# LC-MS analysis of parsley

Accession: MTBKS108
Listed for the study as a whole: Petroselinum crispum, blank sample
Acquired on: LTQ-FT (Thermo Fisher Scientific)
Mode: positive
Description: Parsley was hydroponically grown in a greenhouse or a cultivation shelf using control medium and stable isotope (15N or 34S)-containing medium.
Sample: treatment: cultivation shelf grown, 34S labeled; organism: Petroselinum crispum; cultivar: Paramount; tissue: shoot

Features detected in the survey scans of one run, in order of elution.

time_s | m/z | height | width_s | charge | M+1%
2485 | 482.2611 | 1.3e5 | 14 | 1 | 11
2485 | 465.2347 | 4.9e4 | 14 | 1 | 14
2485 | 383.2077 | 3.2e4 | 16 | 1 | 16
2485 | 510.2927 | 3.0e4 | 14 | 1 | 14
2485 | 447.2241 | 2.6e4 | 9 | 1 | 16
2485 | 484.2773 | 2.4e4 | 21 | 1 | 13
2485 | 503.1909 | 2.3e4 | 12 | 1 | 16
2487 | 685.4037 | 2.4e4 | 18 | 1 | 32
2487 | 625.3093 | 2.2e4 | 12 | 1 | 14
2487 | 604.2725 | 1.8e4 | 14 | 1 | 20
2487 | 378.2498 | 1.6e4 | 14 | 1 | 17
2490 | 547.2407 | 5.1e4 | 16 | 1 | 20
2490 | 512.2356 | 2.7e4 | 14 | 1 | 17
2490 | 350.2184 | 2.1e4 | 14 | - | -
2492 | 442.1724 | 3.1e4 | 14 | 1 | 14
2492 | 352.1613 | 2.1e4 | 18 | 1 | 12
2492 | 430.1710 | 2.0e4 | 11 | - | -
2494 | 363.1659 | 9.7e4 | 14 | 1 | 11
2494 | 542.2464 | 8.3e4 | 14 | 1 | 15
2494 | 309.1341 | 3.5e4 | 14 | 1 | 12
2494 | 245.0814 | 3.2e4 | 14 | 1 | 14
2494 | 425.1457 | 2.9e4 | 14 | 1 | 11
2494 | 800.3017 | 1.9e4 | 14 | 1 | 27
2496 | 345.1383 | 9.5e4 | 11 | 1 | 5
2496 | 499.2404 | 3.7e4 | 16 | 1 | 19
2499 | 323.2074 | 5.8e4 | 13 | - | -
2499 | 472.2771 | 4.9e4 | 13 | 1 | 13
2499 | 617.3047 | 1.6e4 | 13 | - | -
2501 | 445.1358 | 4.0e4 | 9 | 1 | 16
2501 | 478.2304 | 2.0e4 | 22 | 1 | 17
2501 | 551.2149 | 1.8e4 | 16 | 1 | 25
2501 | 765.2280 | 1.7e4 | 18 | 1 | 31
2503 | 389.2184 | 6.2e4 | 16 | 1 | 11
2503 | 680.1708 | 4.1e4 | 20 | - | -
2503 | 581.1893 | 3.0e4 | 13 | 1 | 24
2503 | 761.2543 | 2.4e4 | 13 | 1 | 27
2503 | 517.1195 | 1.9e4 | 25 | 2 | 46
2505 | 327.1084 | 8.9e4 | 25 | 1 | 11
2505 | 383.1714 | 6.5e4 | 16 | 1 | 13
2505 | 419.1928 | 4.1e4 | 18 | 1 | 14
2505 | 411.1151 | 3.9e4 | 18 | 1 | 11
2505 | 675.1932 | 3.4e4 | 25 | - | -
2505 | 464.2508 | 3.3e4 | 18 | 1 | 17
2505 | 677.1689 | 3.2e4 | 25 | - | -
2505 | 608.2216 | 3.2e4 | 18 | 1 | 20
2505 | 325.1141 | 2.7e4 | 20 | - | -
2505 | 581.2468 | 2.3e4 | 18 | 1 | 26
2505 | 487.1678 | 2.0e4 | 16 | - | -
2505 | 457.1491 | 1.9e4 | 20 | 1 | 20
2505 | 653.2109 | 1.9e4 | 20 | 1 | 30
2505 | 489.1625 | 1.6e4 | 20 | - | -
2507 | 365.0644 | 1.2e5 | 25 | 1 | 9
2507 | 707.1303 | 1.0e5 | 25 | 1 | 20
2507 | 519.1882 | 7.4e4 | 16 | 1 | 15
2507 | 670.2377 | 5.8e4 | 22 | 1 | 20
2507 | 349.0905 | 5.2e4 | 27 | - | -
2507 | 506.1891 | 5.1e4 | 18 | 1 | 14
2507 | 762.3217 | 2.3e4 | 16 | 1 | 33
2507 | 672.1847 | 2.3e4 | 20 | 2 | 47
2507 | 427.2191 | 2.2e4 | 11 | - | -
2507 | 539.3454 | 1.8e4 | 22 | 1 | 24
2507 | 843.7246 | 1.6e4 | 20 | 1 | 26
2507 | 691.1676 | 1.6e4 | 25 | - | -
2510 | 445.1359 | 5.1e4 | 14 | - | -
2510 | 680.6727 | 2.0e4 | 22 | 1 | 27
2510 | 706.1232 | 1.9e4 | 25 | - | -
2510 | 509.1335 | 1.6e4 | 25 | - | -
2512 | 434.2037 | 3.2e4 | 20 | - | -
2514 | 492.2464 | 2.1e4 | 20 | 1 | 14
2514 | 537.1268 | 1.9e4 | 20 | 1 | 20
2514 | 425.0942 | 1.7e4 | 39 | 1 | 13
2514 | 571.2265 | 1.6e4 | 18 | 1 | 17
2517 | 473.2130 | 5.5e4 | 14 | 1 | 12
2517 | 339.1085 | 5.2e4 | 9 | - | -
2517 | 411.1416 | 3.9e4 | 11 | 1 | 12
2517 | 607.2052 | 3.2e4 | 23 | 1 | 21
2517 | 518.2622 | 2.2e4 | 18 | 1 | 16
2519 | 437.2188 | 5.7e4 | 11 | 1 | 14
2519 | 641.1751 | 2.1e4 | 11 | 1 | 19
2521 | 413.1095 | 3.0e4 | 26 | 1 | 12
2521 | 425.0944 | 2.1e4 | 16 | - | -
2521 | 451.0658 | 1.6e4 | 18 | 1 | 10
2523 | 445.1823 | 2.8e4 | 18 | 1 | 12
2523 | 642.2428 | 1.7e4 | 18 | 1 | 29
2526 | 482.2616 | 9.4e4 | 14 | 1 | 10
2526 | 443.1931 | 6.8e4 | 16 | 1 | 10
2526 | 899.2516 | 4.1e4 | 12 | 1 | 27
2526 | 522.2934 | 3.9e4 | 12 | 1 | 16
2526 | 390.1775 | 2.8e4 | 14 | 1 | 12
2526 | 535.2413 | 2.5e4 | 12 | 1 | 19
2526 | 510.2934 | 2.0e4 | 14 | 1 | 21
2528 | 339.1085 | 7.2e4 | 16 | 1 | 10
2528 | 385.1873 | 4.6e4 | 14 | 1 | 9
2528 | 480.2463 | 4.1e4 | 34 | 1 | 11
2528 | 549.2931 | 3.3e4 | 12 | 1 | 14
2528 | 547.2416 | 3.2e4 | 16 | 1 | 19
2528 | 389.2186 | 3.1e4 | 12 | - | -
2530 | 653.2846 | 1.2e5 | 19 | 1 | 23
2530 | 651.2534 | 2.1e4 | 16 | 1 | 21
2533 | 585.2418 | 4.1e4 | 35 | 1 | 15
